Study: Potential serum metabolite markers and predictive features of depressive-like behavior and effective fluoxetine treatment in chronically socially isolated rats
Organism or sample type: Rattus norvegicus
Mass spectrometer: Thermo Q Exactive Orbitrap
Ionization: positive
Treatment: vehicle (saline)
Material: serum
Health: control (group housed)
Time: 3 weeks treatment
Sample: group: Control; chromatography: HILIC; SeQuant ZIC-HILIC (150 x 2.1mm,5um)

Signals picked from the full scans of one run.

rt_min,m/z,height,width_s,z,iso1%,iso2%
11.83,83.052,1.0e5,39,-,-,-
11.83,215.125,5.7e4,69,-,-,-
11.83,90.953,5.6e4,16,-,-,-
11.88,130.050,1.5e6,16,-,-,-
11.88,863.958,4.5e5,16,2,87,-
11.88,853.469,3.4e5,13,-,-,-
11.94,252.077,1.7e6,13,1,9,-
11.94,230.095,1.5e6,13,-,-,-
11.94,495.066,1.4e6,10,-,-,-
11.94,76.039,8.3e5,13,-,-,-
11.94,255.977,4.9e5,13,-,-,-
11.94,191.030,4.8e5,10,-,-,-
11.94,191.102,3.5e5,20,-,-,-
11.94,213.084,3.3e5,20,-,-,-
11.94,235.066,2.9e5,10,-,-,-
11.94,186.106,2.5e5,13,-,-,-
11.94,323.965,1.2e5,10,-,-,-
11.94,115.069,6.7e4,66,-,-,-
11.94,241.029,5.5e4,26,-,-,-
11.94,67.029,4.8e4,252,-,-,-
11.94,125.076,4.6e4,49,-,-,-
11.99,152.032,9.7e5,10,-,-,-
11.99,192.037,5.9e5,13,-,-,-
11.99,125.071,2.0e5,10,-,-,-
11.99,82.065,1.3e5,16,-,-,-
11.99,112.039,1.1e5,16,-,-,-
11.99,107.060,1.0e5,13,-,-,-
11.99,146.060,6.4e4,40,-,-,-
12.05,101.071,1.5e6,10,-,-,-
12.05,148.073,1.2e6,10,-,-,-
12.05,117.066,1.1e6,13,-,-,-
12.05,79.043,8.4e5,13,-,-,-
12.05,102.055,8.1e5,13,-,-,-
12.05,77.043,4.4e5,10,-,-,-
12.05,150.058,2.7e5,108,-,-,-
12.05,207.014,2.5e5,13,-,-,-
12.05,546.352,1.4e5,62,-,-,-
12.05,80.049,1.3e5,33,-,-,-
12.05,268.982,1.0e5,13,-,-,-
12.05,144.065,9.7e4,109,-,-,-
12.05,92.110,6.2e4,33,-,-,-
12.05,175.107,5.9e4,26,-,-,-
12.10,106.049,1.7e6,16,-,-,-
12.10,210.017,1.7e6,13,-,-,-
12.10,114.066,1.2e6,23,-,-,-
12.10,149.026,7.9e5,10,-,-,-
12.10,146.081,4.4e5,33,-,-,-
12.10,166.086,3.8e5,119,-,-,-
12.10,120.081,3.5e5,122,-,-,-
12.10,518.321,2.6e5,23,1,22,-
12.10,122.084,1.4e5,72,-,-,-
12.10,126.022,8.9e4,49,-,-,-
12.10,566.320,8.1e4,20,-,-,-
12.10,489.255,8.1e4,13,-,-,-
12.10,240.106,6.7e4,166,-,-,-
12.10,780.548,6.4e4,23,-,-,-
12.10,282.118,5.6e4,16,-,-,-
12.10,222.068,4.8e4,56,-,-,-
12.10,133.032,4.8e4,69,-,-,-
12.10,243.079,3.0e4,93,-,-,-
12.15,72.081,5.2e5,72,-,-,-
12.15,141.113,5.0e5,49,-,-,-
12.15,60.056,4.3e5,16,-,-,-
12.15,173.078,3.6e5,116,-,-,-
12.15,241.099,3.1e5,862,-,-,-
12.15,119.089,2.9e5,66,-,-,-
12.15,144.102,2.2e5,76,-,-,-
12.15,110.020,2.0e5,13,-,-,-
12.15,218.001,1.4e5,13,-,-,-
12.15,345.075,1.4e5,10,-,-,-
12.15,138.055,1.2e5,43,-,-,-
12.15,168.039,1.2e5,542,-,-,-
12.15,285.988,9.1e4,20,-,-,-
12.15,209.946,7.1e4,63,-,-,-
12.15,160.097,6.6e4,13,-,-,-
12.15,156.042,6.2e4,80,-,-,-
12.15,808.579,4.9e4,20,-,-,-
12.15,122.071,4.8e4,16,-,-,-
12.15,760.579,3.6e4,179,-,-,-
12.15,177.134,3.2e4,53,-,-,-
12.15,152.026,3.1e4,93,-,-,-
12.15,174.112,2.7e4,73,-,-,-
12.21,173.092,1.7e6,13,-,-,-
12.21,87.055,1.2e6,13,-,-,-
12.21,150.076,8.5e5,10,-,-,-
12.21,116.034,7.9e5,13,-,-,-
12.21,74.024,3.3e5,16,-,-,-
12.21,277.038,2.8e5,10,-,-,-
12.21,128.070,2.8e5,119,-,-,-
12.21,520.339,2.0e5,93,-,-,-
12.21,176.103,1.8e5,13,-,-,-
12.21,203.102,1.7e5,13,-,-,-
12.21,189.087,1.7e5,10,-,-,-
12.21,154.021,1.6e5,13,-,-,-
12.21,157.060,1.6e5,10,-,-,-
12.21,544.339,1.5e5,73,1,42,-
12.21,92.046,1.1e5,13,-,-,-
12.21,497.342,1.1e5,100,-,-,-
12.21,157.097,1.0e5,46,-,-,-
12.21,76.076,7.4e4,278,-,-,-
